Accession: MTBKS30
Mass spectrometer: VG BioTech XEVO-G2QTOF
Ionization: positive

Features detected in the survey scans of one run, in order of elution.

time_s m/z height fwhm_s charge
51 342.105 1.7e3 1 -
51 174.893 1.2e3 1 -
51 309.057 1.1e3 2 1
51 116.034 9.4e2 1 -
51 455.009 6.4e2 1 -
52 133.060 1.9e3 1 -
52 160.096 1.1e3 1 -
52 174.885 8.2e2 2 -
52 455.015 6.1e2 1 -
52 132.064 1.3e3 2 -
52 373.028 6.6e2 2 -
52 88.039 6.2e2 1 -
52 298.993 2.0e3 3 -
52 517.006 1.5e3 2 1
52 272.977 9.6e2 2 -
52 476.165 6.3e2 1 -
52 109.028 1.9e3 3 -
52 186.017 7.7e2 1 -
52 517.014 1.0e3 1 1
52 181.070 1.8e3 2 -
52 490.176 1.8e3 2 -
52 81.033 1.1e3 1 -
52 249.037 1.2e3 3 -
52 462.181 7.4e2 1 -
53 221.042 1.2e3 3 -
53 115.086 1.1e3 2 -
53 394.981 8.8e2 2 -
53 235.022 1.4e3 3 1
53 335.074 7.9e2 4 -
53 179.055 5.8e2 3 -
53 357.025 1.6e3 3 -
53 133.048 6.0e2 2 -
53 113.070 6.0e2 2 -
54 285.014 1.3e3 2 -
54 513.112 6.0e2 1 -
54 173.021 1.3e3 3 -
54 149.045 6.9e2 1 -
54 513.123 8.8e2 2 -
54 112.999 1.0e3 2 -
55 455.115 1.3e3 2 -
55 323.073 1.5e3 1 -
55 146.081 1.0e3 3 -
55 293.064 2.1e3 1 -
55 243.028 7.8e2 2 -
55 157.014 6.6e2 1 -
55 231.026 1.0e3 1 -
55 455.109 6.9e2 1 -
55 495.016 5.7e2 1 -
55 166.086 5.6e2 3 -
55 141.019 6.8e2 1 -
55 291.049 6.7e2 1 -
55 251.076 5.9e2 1 -
55 462.184 5.8e2 1 -
56 70.065 1.9e3 3 1
56 95.049 1.6e3 3 1
56 225.016 7.7e2 2 -
56 147.025 5.9e2 1 -
56 490.177 1.4e3 2 -
56 220.081 1.0e3 3 -
56 157.012 8.4e2 3 -
56 238.097 6.6e2 2 -
56 147.079 6.1e2 2 -
56 186.076 6.0e2 3 -
56 275.992 9.1e2 4 -
56 83.049 7.7e2 2 -
56 306.002 6.6e2 1 -
56 69.034 1.6e3 2 -
56 97.028 1.1e3 3 -
56 458.188 1.8e3 2 1
56 204.086 1.2e3 5 -
56 142.124 1.1e3 1 -
56 115.039 9.3e2 8 -
56 426.045 6.6e2 2 -
56 175.060 6.3e2 3 -
56 146.117 1.4e3 3 -
56 147.022 5.7e2 3 -
56 145.049 1.8e3 3 -
56 121.028 6.5e2 2 -
56 161.091 6.5e2 2 -
56 396.036 1.5e3 4 -
56 238.091 9.1e2 3 -
56 274.105 6.7e2 3 -
56 495.071 6.5e2 1 -
56 558.094 5.5e2 1 -
57 205.118 1.5e3 2 -
57 229.155 6.1e2 1 -
57 543.132 1.7e3 2 -
57 175.109 9.9e2 1 -
57 272.112 5.6e2 1 -
57 325.112 1.4e3 2 -
57 377.155 1.3e3 2 -
57 185.128 9.5e2 3 -
57 274.101 7.9e2 1 -
57 424.144 1.8e3 3 -
57 174.112 1.4e3 3 -
57 206.102 1.4e3 2 -
57 527.212 1.1e3 1 -
57 85.048 7.8e2 2 -
57 228.085 6.8e2 2 -
57 130.122 6.2e2 3 -
57 396.149 1.3e3 1 -
57 346.133 1.2e3 4 -
57 443.158 1.1e3 2 -
57 464.112 9.3e2 3 -
57 576.100 8.2e2 2 -
57 408.151 7.7e2 3 -
57 146.091 7.4e2 1 -
57 215.139 6.6e2 3 -
57 526.190 5.5e2 1 -
57 163.060 9.2e2 4 -
57 659.138 8.3e2 1 1
57 258.109 7.4e2 2 -
57 497.092 5.8e2 1 -
57 160.133 1.1e3 1 -
57 148.096 8.8e2 3 -
57 114.055 8.6e2 2 -
57 128.107 2.1e3 3 -
57 160.096 1.7e3 2 -
57 150.077 1.2e3 2 -
57 167.082 9.7e2 3 -
57 411.157 6.2e2 2 -
57 248.105 6.1e2 1 -
57 524.181 1.4e3 2 -
57 251.141 5.8e2 1 -
58 269.149 1.5e3 3 -
58 85.028 1.7e3 4 -
58 307.082 7.1e2 2 -
58 136.061 5.8e2 3 -
58 460.197 1.4e3 1 -
58 175.109 1.0e3 1 -
58 172.097 8.0e2 3 -
58 174.076 2.1e3 3 1
58 527.207 1.3e3 2 -
58 497.077 9.9e2 2 -
58 411.162 6.3e2 2 -
58 152.056 6.0e2 2 -
58 300.048 1.3e3 2 -
58 294.002 1.1e3 2 -
58 332.135 8.1e2 1 -
58 437.175 7.5e2 1 -
58 426.158 2.1e3 1 1
58 381.179 9.1e2 2 -
58 133.050 7.0e2 3 -
58 231.098 6.9e2 3 -
58 414.042 7.5e2 3 -
58 664.120 1.7e3 5 -
58 381.185 1.4e3 2 -
58 256.131 6.6e2 1 -
58 304.153 5.5e2 1 -
58 613.159 5.5e2 3 -
59 526.188 5.7e2 2 -
59 277.029 1.1e3 1 -
59 206.102 8.6e2 1 -
59 396.030 7.8e2 1 1
59 495.067 7.5e2 3 -
59 304.067 6.4e2 1 -
59 527.205 6.2e2 1 1
59 460.202 1.7e3 2 1
59 405.006 8.0e2 1 -
59 325.117 6.6e2 1 -
59 277.033 1.0e3 1 -
59 247.059 7.2e2 1 -
59 497.083 6.9e2 1 -
59 143.033 6.0e2 2 -
59 256.126 7.3e2 2 -
59 524.173 7.1e2 0 -
59 72.081 1.1e3 3 -
59 300.047 1.9e3 4 -
59 405.013 6.9e2 1 -
60 303.068 5.8e2 1 -
60 277.031 1.1e3 1 -
60 147.074 6.4e2 1 -
60 460.199 1.2e3 2 -
60 405.000 6.0e2 1 -
60 424.147 5.8e2 1 -
60 172.061 6.2e2 1 -
60 174.072 5.5e2 1 -
61 160.094 5.7e2 2 -
61 523.177 1.6e3 2 1
62 347.147 9.0e2 1 -
63 172.059 8.5e2 6 -
63 275.992 7.3e2 3 -
63 396.036 7.3e2 2 -
65 143.033 7.3e2 7 -
65 263.017 1.0e3 5 -
66 189.039 1.1e3 7 -
67 205.952 7.6e2 2 -
67 405.013 8.5e2 1 -
67 162.076 1.2e3 6 -
67 146.081 7.5e2 6 -
68 302.064 6.7e2 4 -
68 264.110 9.0e2 1 -
69 264.108 1.0e3 3 -
69 189.039 8.8e2 2 -
69 381.082 6.1e2 2 -
70 141.959 9.1e2 5 -
71 202.951 8.4e2 6 -
71 158.961 6.9e2 13 -
71 405.007 5.6e2 0 -
72 174.076 1.1e3 2 -
